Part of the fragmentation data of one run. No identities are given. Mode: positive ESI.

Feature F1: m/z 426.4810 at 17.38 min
244.1290 / 2
245.1371 / 2
258.0857 / 2
272.1246 / 58
273.1274 / 100
274.1356 / 21
284.1745 / 1
285.2046 / 2
352.1647 / 1
370.1826 / 6
371.1865 / 2
380.2561 / 3
398.1481 / 1
408.2276 / 7

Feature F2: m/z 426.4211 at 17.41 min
244.1096 / 3
272.1426 / 37
273.1424 / 100
274.1214 / 14
284.0807 / 2
325.1576 / 1
370.1294 / 4
371.1733 / 1
406.1744 / 1
408.1857 / 6
409.2364 / 1

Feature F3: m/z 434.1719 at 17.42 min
218.1118 / 6
219.0631 / 2
237.0457 / 3
248.1021 / 61
249.0821 / 7
277.0813 / 9
287.0573 / 20
288.1218 / 16
295.0983 / 20
306.1399 / 100
307.1393 / 7
403.0546 / 2
416.2323 / 79
417.2309 / 10

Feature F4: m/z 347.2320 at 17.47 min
207.9922 / 51
276.9608 / 34
284.2405 / 16
306.0858 / 100
329.2420 / 23
337.1793 / 55

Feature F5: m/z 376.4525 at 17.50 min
201.0699 / 12
215.1200 / 12
219.0762 / 64
243.0965 / 12
247.0951 / 21
265.2166 / 13
282.9985 / 11
305.1821 / 12
323.1747 / 41
331.1927 / 13
340.1956 / 27
341.1760 / 60
358.2091 / 100
359.1840 / 88

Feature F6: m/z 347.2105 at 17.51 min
200.0843 / 14
205.0438 / 26
291.1486 / 100
301.1485 / 41
318.0833 / 12
327.9955 / 17
328.2235 / 11

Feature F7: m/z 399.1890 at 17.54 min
263.1483 / 1
321.0497 / 5
322.0168 / 1
324.0046 / 2
338.7810 / 2
339.0204 / 1
343.2299 / 2
356.0570 / 1
357.0858 / 8
358.0614 / 2
363.0809 / 20
364.0005 / 3
381.0700 / 100
382.0309 / 21

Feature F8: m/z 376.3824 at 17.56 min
201.0778 / 14
219.0984 / 40
231.0761 / 17
236.0887 / 11
237.1278 / 9
243.1723 / 12
259.1613 / 8
277.2180 / 11
283.0778 / 20
323.2113 / 43
340.2154 / 18
341.1947 / 46
358.2142 / 100
359.2274 / 59

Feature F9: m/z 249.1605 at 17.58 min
229.9610 / 100

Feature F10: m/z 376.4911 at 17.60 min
201.0751 / 15
213.0237 / 16
216.8770 / 12
219.0559 / 29
231.1412 / 14
236.1069 / 11
247.0949 / 12
287.9959 / 10
305.1505 / 20
323.1542 / 35
340.1476 / 41
341.2243 / 46
358.2159 / 100
359.1779 / 97

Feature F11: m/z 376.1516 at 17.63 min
203.0856 / 16
219.0782 / 26
229.1206 / 17
231.1078 / 26
236.1363 / 25
243.0733 / 23
283.0858 / 18
288.0250 / 20
305.1906 / 16
323.1375 / 23
340.1864 / 81
341.1995 / 75
358.2050 / 91
359.2216 / 100

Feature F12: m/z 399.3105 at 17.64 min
211.1106 / 2
215.0855 / 3
231.0838 / 2
267.2262 / 2
321.0589 / 6
325.0545 / 2
339.0811 / 3
351.2582 / 2
357.0810 / 15
363.0615 / 15
364.0238 / 6
369.3044 / 2
381.0733 / 100
382.0785 / 19

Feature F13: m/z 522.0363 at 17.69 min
251.9519 / 10
282.1312 / 5
310.1341 / 7
314.0726 / 7
321.1660 / 11
322.1442 / 16
372.0417 / 8
402.1147 / 22
432.2684 / 6
468.2405 / 29
486.3012 / 14
503.1960 / 17
504.2042 / 100
505.1573 / 21

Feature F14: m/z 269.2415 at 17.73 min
233.2750 / 34
238.1796 / 12
251.1647 / 100
253.9331 / 46
254.1377 / 19

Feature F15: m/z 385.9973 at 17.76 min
216.0177 / 14
230.0003 / 83
231.9296 / 2
254.0537 / 4
256.1106 / 3
284.0751 / 5
290.0858 / 2
311.0380 / 2
340.1525 / 24
367.1839 / 3
368.1334 / 100
369.2116 / 3
376.1321 / 3
377.1799 / 3

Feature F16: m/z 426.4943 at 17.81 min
215.1175 / 1
225.0633 / 1
244.1332 / 3
272.1378 / 42
273.1414 / 100
274.1595 / 13
275.0862 / 1
284.1693 / 2
364.2190 / 1
370.1590 / 5
380.2184 / 3
398.6813 / 1
408.1630 / 6
418.1795 / 2

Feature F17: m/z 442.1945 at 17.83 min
229.9913 / 99
231.0654 / 8
242.0284 / 26
258.0580 / 37
260.0789 / 89
261.0364 / 6
340.1253 / 8
362.1162 / 6
380.1562 / 12
398.1660 / 68
399.2363 / 7
406.1339 / 8
424.1556 / 100
425.1582 / 13

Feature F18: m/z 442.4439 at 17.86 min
229.9992 / 100
230.9972 / 11
242.0224 / 8
258.0420 / 29
260.0583 / 84
261.0504 / 12
340.1460 / 8
342.1431 / 7
380.1470 / 14
398.1505 / 68
399.1184 / 15
406.1076 / 9
424.1732 / 87
425.1615 / 8

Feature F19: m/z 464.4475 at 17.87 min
251.9953 / 15
252.7545 / 1
253.0442 / 3
348.9929 / 1
362.1221 / 100
363.1608 / 10
390.1248 / 6
391.0666 / 2
402.1503 / 47
402.8050 / 2
403.1414 / 5
420.1542 / 3
446.1335 / 4
455.1827 / 2

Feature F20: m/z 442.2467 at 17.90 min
229.9859 / 83
242.0439 / 14
258.0836 / 27
260.0707 / 53
261.0672 / 7
284.0756 / 7
288.1679 / 6
342.1396 / 6
380.1916 / 17
398.1755 / 49
399.1546 / 6
406.1326 / 15
424.1667 / 100
425.1646 / 15

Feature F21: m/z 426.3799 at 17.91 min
244.1423 / 4
272.1639 / 41
273.1510 / 100
274.1426 / 12
284.1608 / 1
370.2266 / 5
371.0857 / 3
380.1425 / 3
408.1473 / 7
409.1505 / 3

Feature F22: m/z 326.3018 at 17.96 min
214.9889 / 3
230.0306 / 100
231.0165 / 5
252.9930 / 6
256.0367 / 16
264.1169 / 3
280.0600 / 35
281.0427 / 3
282.0257 / 8
283.0444 / 4
298.1133 / 18
299.1409 / 6
308.1080 / 77
309.0765 / 11

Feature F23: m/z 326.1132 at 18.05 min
215.0540 / 6
216.0418 / 33
224.1441 / 14
229.9957 / 100
251.9922 / 14
256.0071 / 14
264.0290 / 6
280.0428 / 38
282.1460 / 6
290.1167 / 8
297.2101 / 4
298.0235 / 6
307.3374 / 9
308.1114 / 77

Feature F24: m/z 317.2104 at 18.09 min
207.1401 / 24
214.0207 / 8
217.1452 / 8
257.0854 / 15
271.1168 / 29
275.1070 / 50
299.0882 / 100

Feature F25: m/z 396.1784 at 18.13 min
253.1310 / 24
325.2600 / 100
325.9985 / 12
337.1322 / 19
341.1481 / 11
342.3692 / 8
366.0469 / 11
366.2516 / 12
375.1486 / 20
377.0638 / 26
378.2825 / 21
380.2582 / 33
381.2464 / 17
386.1172 / 9

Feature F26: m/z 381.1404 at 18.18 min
211.0804 / 3
219.0371 / 35
219.2563 / 3
236.9979 / 7
245.0567 / 24
263.0451 / 100
264.0669 / 9
264.9081 / 5
265.7513 / 6
271.2381 / 5
282.8178 / 4
336.1309 / 7
362.1049 / 4
363.0848 / 3

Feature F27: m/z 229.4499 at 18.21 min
213.6171 / 100

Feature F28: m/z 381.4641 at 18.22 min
213.0555 / 10
219.0157 / 22
220.0854 / 3
245.0158 / 20
252.9296 / 5
263.0858 / 100
264.0973 / 10
265.2047 / 4
266.0540 / 3
320.1153 / 6
322.1014 / 6
336.0832 / 12
338.0615 / 6
363.0839 / 8

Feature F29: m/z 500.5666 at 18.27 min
223.0114 / 2
230.0237 / 37
231.0113 / 4
254.1078 / 3
300.0845 / 100
301.1153 / 7
305.1014 / 5
309.9653 / 2
328.1266 / 2
329.0981 / 2
347.3034 / 2
482.2085 / 41
482.3667 / 2
483.2249 / 10

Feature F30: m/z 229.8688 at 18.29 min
209.0832 / 17
211.0235 / 49
215.9921 / 100

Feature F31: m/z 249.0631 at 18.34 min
229.9915 / 100

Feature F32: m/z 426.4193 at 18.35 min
244.1457 / 3
246.0546 / 3
272.1191 / 57
273.1255 / 100
274.1806 / 13
309.9801 / 4
366.0859 / 2
370.1567 / 3
380.1523 / 4
390.2667 / 3
391.1597 / 2
408.1071 / 9
408.2624 / 3
409.0771 / 4

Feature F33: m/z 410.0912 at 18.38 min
229.9795 / 64
257.0544 / 7
257.9374 / 6
259.1096 / 6
310.0707 / 100
311.0564 / 6
342.0858 / 9
346.1049 / 13
363.1483 / 9
368.1021 / 8
379.1804 / 6
391.2293 / 6
392.1708 / 34
400.0382 / 8

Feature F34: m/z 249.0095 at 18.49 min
203.0231 / 100
215.0533 / 56

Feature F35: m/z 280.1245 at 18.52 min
205.0394 / 13
207.9754 / 6
219.1173 / 3
223.1100 / 3
247.1157 / 2
261.0851 / 3
262.0354 / 100
263.3016 / 1

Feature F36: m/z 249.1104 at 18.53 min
214.9904 / 22
220.0543 / 37
225.9919 / 16
230.0312 / 100
242.9897 / 8

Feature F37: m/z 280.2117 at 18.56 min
207.0828 / 2
208.0860 / 8
244.9996 / 7
246.1168 / 23
262.0481 / 100
263.1773 / 1

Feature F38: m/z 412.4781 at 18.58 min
203.1090 / 8
208.1182 / 6
220.0768 / 12
288.1884 / 11
289.2013 / 8
306.1636 / 7
323.1901 / 12
341.1881 / 31
358.2361 / 17
359.1859 / 60
376.2157 / 63
377.2100 / 69
394.2316 / 100
395.1983 / 8

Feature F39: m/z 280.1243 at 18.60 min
204.9309 / 2
208.0234 / 11
219.0549 / 10
262.0991 / 100
263.0851 / 9

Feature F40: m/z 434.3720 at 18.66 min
237.0774 / 100
237.9654 / 5
274.2069 / 5
287.0093 / 11
295.0912 / 64
296.1717 / 8
306.0570 / 11
311.9608 / 7
362.2445 / 8
374.1317 / 8
390.0234 / 6
392.2395 / 20
416.1944 / 14
417.0886 / 7

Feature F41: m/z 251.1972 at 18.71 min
205.9609 / 37
207.0849 / 100
208.1485 / 22
232.2360 / 2

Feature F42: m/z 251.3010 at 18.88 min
207.0731 / 100
208.0857 / 60

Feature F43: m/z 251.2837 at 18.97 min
207.1083 / 100
241.1169 / 15

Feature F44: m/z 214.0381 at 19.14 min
213.9648 / 100

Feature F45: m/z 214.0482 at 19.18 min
214.0555 / 100

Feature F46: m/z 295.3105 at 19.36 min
206.9593 / 2
207.2435 / 5
221.0659 / 13
232.9918 / 3
239.0670 / 100
240.1170 / 2
251.2360 / 9
252.1166 / 1

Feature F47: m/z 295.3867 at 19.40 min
207.0760 / 21
221.0807 / 29
239.0472 / 100
239.2370 / 20
251.0787 / 43

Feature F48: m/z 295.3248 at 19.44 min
207.0224 / 7
221.0831 / 1
239.1107 / 100
251.1705 / 91
252.2044 / 2

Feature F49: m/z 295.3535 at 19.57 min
207.1478 / 14
221.0754 / 17
239.1039 / 100
251.1448 / 3

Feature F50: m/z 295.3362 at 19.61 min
207.1172 / 14
221.0514 / 6
239.1015 / 100
251.0487 / 2

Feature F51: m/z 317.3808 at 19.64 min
239.0221 / 41
262.1157 / 100

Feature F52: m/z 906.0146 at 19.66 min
384.2095 / 7
394.1666 / 11
485.1807 / 26
486.1783 / 11
515.1565 / 15
601.2903 / 6
629.2588 / 19
630.2607 / 21
751.3031 / 100
751.4463 / 9
752.3274 / 62
849.3253 / 26
850.3412 / 8
887.3705 / 8

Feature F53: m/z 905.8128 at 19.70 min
384.2011 / 5
395.1653 / 5
485.1383 / 29
486.1478 / 4
515.1437 / 10
516.1448 / 5
583.3663 / 4
629.2006 / 22
630.2299 / 17
751.3202 / 100
752.2958 / 36
849.3214 / 16
850.2699 / 5
887.3181 / 4

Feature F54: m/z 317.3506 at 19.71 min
207.0858 / 100
261.1729 / 8
302.1153 / 31

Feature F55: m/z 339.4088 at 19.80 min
207.1658 / 9
221.0570 / 42
233.1221 / 8
239.1601 / 12
251.1953 / 41
265.0862 / 23
283.1824 / 100
284.1623 / 11
295.1375 / 27
296.1469 / 2
321.2106 / 4

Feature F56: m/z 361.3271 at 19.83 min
261.0224 / 48
264.0543 / 100
305.0853 / 34
306.1448 / 17
317.1042 / 3

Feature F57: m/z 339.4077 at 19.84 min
221.1444 / 7
239.0941 / 6
251.1504 / 54
265.1272 / 7
283.1396 / 100
284.1686 / 3
295.1584 / 16
296.1785 / 3

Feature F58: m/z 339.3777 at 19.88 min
221.1056 / 40
239.1173 / 11
251.1926 / 32
265.2738 / 3
283.1635 / 100
283.9933 / 15
284.2145 / 30
295.1010 / 36
295.2845 / 5

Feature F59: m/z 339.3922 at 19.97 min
221.1472 / 6
239.1750 / 19
251.2067 / 85
264.7944 / 4
265.1450 / 8
283.2062 / 100
296.1469 / 5
298.0833 / 3

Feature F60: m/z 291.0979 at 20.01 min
244.0855 / 100

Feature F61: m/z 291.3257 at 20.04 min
231.1480 / 76
246.0523 / 38
249.0234 / 100
256.1042 / 4
273.9857 / 14

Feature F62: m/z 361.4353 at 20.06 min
283.1788 / 7
305.1462 / 13
306.0546 / 25
317.1172 / 19
329.7107 / 56
349.2131 / 100

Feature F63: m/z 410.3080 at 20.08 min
200.0538 / 2
228.0845 / 2
256.0468 / 23
257.0833 / 3
268.1083 / 4
269.1542 / 2
274.0773 / 100
275.0947 / 14
292.0904 / 58
293.0704 / 7
348.0924 / 3
374.1584 / 4
392.1362 / 48
393.1248 / 6

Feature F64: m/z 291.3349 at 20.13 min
273.9295 / 100
274.2174 / 18

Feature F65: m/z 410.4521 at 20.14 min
228.0743 / 3
230.0061 / 4
256.0653 / 31
257.1053 / 4
274.0714 / 100
274.2344 / 6
275.0430 / 16
292.0709 / 69
292.2521 / 4
293.0646 / 7
310.0065 / 3
392.0866 / 54
392.2594 / 6
393.1368 / 8

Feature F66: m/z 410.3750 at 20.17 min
200.0691 / 4
230.0196 / 5
256.0378 / 28
268.0292 / 5
274.0752 / 100
274.2272 / 6
275.1104 / 9
292.0930 / 80
293.0649 / 6
310.0786 / 11
310.9998 / 3
374.1348 / 4
392.1276 / 72
393.1406 / 23

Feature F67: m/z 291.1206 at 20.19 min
210.9906 / 52
214.9007 / 85
263.3046 / 96
272.0851 / 100
280.9897 / 24

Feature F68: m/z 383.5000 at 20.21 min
221.0449 / 37
230.0856 / 8
239.0771 / 11
251.1555 / 30
265.1302 / 18
283.0856 / 10
295.2026 / 30
309.1024 / 9
315.2422 / 12
324.2421 / 9
327.1761 / 100
339.1879 / 37
339.3660 / 10
366.1653 / 13

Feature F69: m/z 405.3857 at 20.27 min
229.9921 / 20
250.0963 / 24
253.9294 / 13
265.1492 / 14
266.0339 / 50
301.1165 / 15
332.1480 / 11
341.1801 / 18
346.0231 / 23
349.1305 / 16
369.2108 / 15
370.3360 / 11
373.0545 / 11
387.1891 / 100

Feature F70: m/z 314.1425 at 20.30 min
254.0384 / 100
255.1058 / 15
255.9603 / 2
268.1435 / 2
268.9926 / 1
273.0228 / 2
296.0659 / 30
296.3083 / 2
297.0012 / 5

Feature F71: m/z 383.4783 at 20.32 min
221.1791 / 34
229.9964 / 49
251.0731 / 60
295.2068 / 100
324.9608 / 27
327.1950 / 43
328.1796 / 64
336.9921 / 38
339.1837 / 87
340.1816 / 32
348.0852 / 28
365.2389 / 56
366.1805 / 37
374.6798 / 55

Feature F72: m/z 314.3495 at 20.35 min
254.0371 / 100
254.2954 / 2
255.0371 / 12
272.0547 / 1
296.0424 / 53
296.2359 / 3
297.0144 / 10

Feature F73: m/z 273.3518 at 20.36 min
258.0543 / 100

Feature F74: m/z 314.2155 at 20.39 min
249.9905 / 1
254.0396 / 100
255.0759 / 12
271.9921 / 2
296.0479 / 20
297.0533 / 1

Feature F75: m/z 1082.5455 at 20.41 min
331.9292 / 49
369.0540 / 47
426.2420 / 89
505.1785 / 31
513.1489 / 32
596.2446 / 49
719.3390 / 33
790.3363 / 100
828.7762 / 64
860.2485 / 37
877.3660 / 30
878.4935 / 74
1031.6208 / 41
1064.3977 / 67

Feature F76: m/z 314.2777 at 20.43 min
254.0383 / 100
254.2665 / 2
255.0469 / 14
256.0529 / 1
296.0692 / 53
297.0784 / 4

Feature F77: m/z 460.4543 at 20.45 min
350.1324 / 13
355.1016 / 17
367.0648 / 13
375.1266 / 38
424.1101 / 25
433.1468 / 24
433.7231 / 32
442.1766 / 98
442.6655 / 34
443.1868 / 20
444.1281 / 33
445.1659 / 47
451.1473 / 100
452.1420 / 14

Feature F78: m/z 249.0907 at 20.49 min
205.0229 / 100

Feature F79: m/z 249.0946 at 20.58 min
216.8668 / 100

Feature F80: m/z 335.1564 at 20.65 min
209.1048 / 25
229.1671 / 5
243.9608 / 100
274.1798 / 85
275.0851 / 79
279.1183 / 69
316.1162 / 31
317.1171 / 71
318.1180 / 50

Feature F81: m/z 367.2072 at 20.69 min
215.9920 / 2
233.1481 / 2
251.1605 / 5
293.1485 / 2
294.1168 / 2
307.1484 / 3
311.2422 / 4
321.1581 / 3
323.1108 / 100
324.1456 / 25
326.0626 / 14
330.1171 / 3
331.0727 / 2
352.0790 / 3

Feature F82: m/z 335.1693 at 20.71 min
242.2734 / 84
247.0018 / 100
248.9920 / 59
253.1798 / 29
274.1169 / 57
288.9908 / 21
291.9919 / 21
299.1456 / 17
316.0926 / 91
317.1484 / 36

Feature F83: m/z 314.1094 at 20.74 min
232.1160 / 2
244.0544 / 7
254.0573 / 100
256.8972 / 2
272.0858 / 4
277.0885 / 4
285.1171 / 7
295.1508 / 4
296.1837 / 48

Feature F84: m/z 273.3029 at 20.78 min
201.0852 / 100

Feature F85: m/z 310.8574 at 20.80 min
213.9921 / 14
237.0497 / 18
238.0855 / 7
238.8659 / 9
251.2111 / 10
251.9631 / 92
264.0387 / 27
265.0294 / 27
266.0807 / 25
282.0825 / 100
283.0614 / 22
292.0823 / 61
293.0486 / 10
294.9918 / 28

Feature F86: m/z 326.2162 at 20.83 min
215.9936 / 9
229.9850 / 100
231.0090 / 8
238.9606 / 2
256.0400 / 11
264.0592 / 3
280.0644 / 61
281.0478 / 15
282.1384 / 7
298.0652 / 28
299.0818 / 5
307.0590 / 4
308.0393 / 78
309.0569 / 13

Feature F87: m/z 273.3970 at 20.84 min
241.0519 / 100
252.9236 / 28

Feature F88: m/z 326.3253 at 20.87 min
215.0340 / 6
215.9817 / 2
230.0040 / 100
230.9778 / 7
252.0263 / 2
256.0767 / 9
264.0405 / 3
280.0615 / 41
281.0475 / 8
282.0168 / 13
298.0645 / 10
308.0486 / 64
309.1016 / 12
309.2375 / 2

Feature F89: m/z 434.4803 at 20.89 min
235.0792 / 6
237.0727 / 5
248.1001 / 3
260.0436 / 2
295.1359 / 43
296.1766 / 3
300.1895 / 100
301.1847 / 19
344.1458 / 4
349.0444 / 3
374.2136 / 75
375.1697 / 16
407.2422 / 2
426.2111 / 3

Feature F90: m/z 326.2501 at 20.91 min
216.0044 / 16
229.9875 / 100
231.0238 / 6
254.9943 / 4
256.0093 / 7
264.0487 / 3
280.0736 / 40
282.0569 / 11
298.0405 / 28
299.0983 / 5
308.0442 / 59
308.2072 / 5
309.0449 / 6
309.2469 / 4

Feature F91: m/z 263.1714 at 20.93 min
217.1159 / 100

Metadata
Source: Salinispora
MS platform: amaZon X
Preparation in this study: Crude extracts of Salinispora cultures analysed by LC-MS/MS in positive mode on an amaZon X ion-trap instrument.
Study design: Crude extracts of Salinispora isolates recovered from Brazil were profiled by LC-MS/MS to explore their secondary metabolites. The runs are one extract per isolate, with no treatment comparison.
Material: crude extract of culture
Method: positive mode, amaZon X ion trap
Dataset: Salinispora species from Brazil
MassIVE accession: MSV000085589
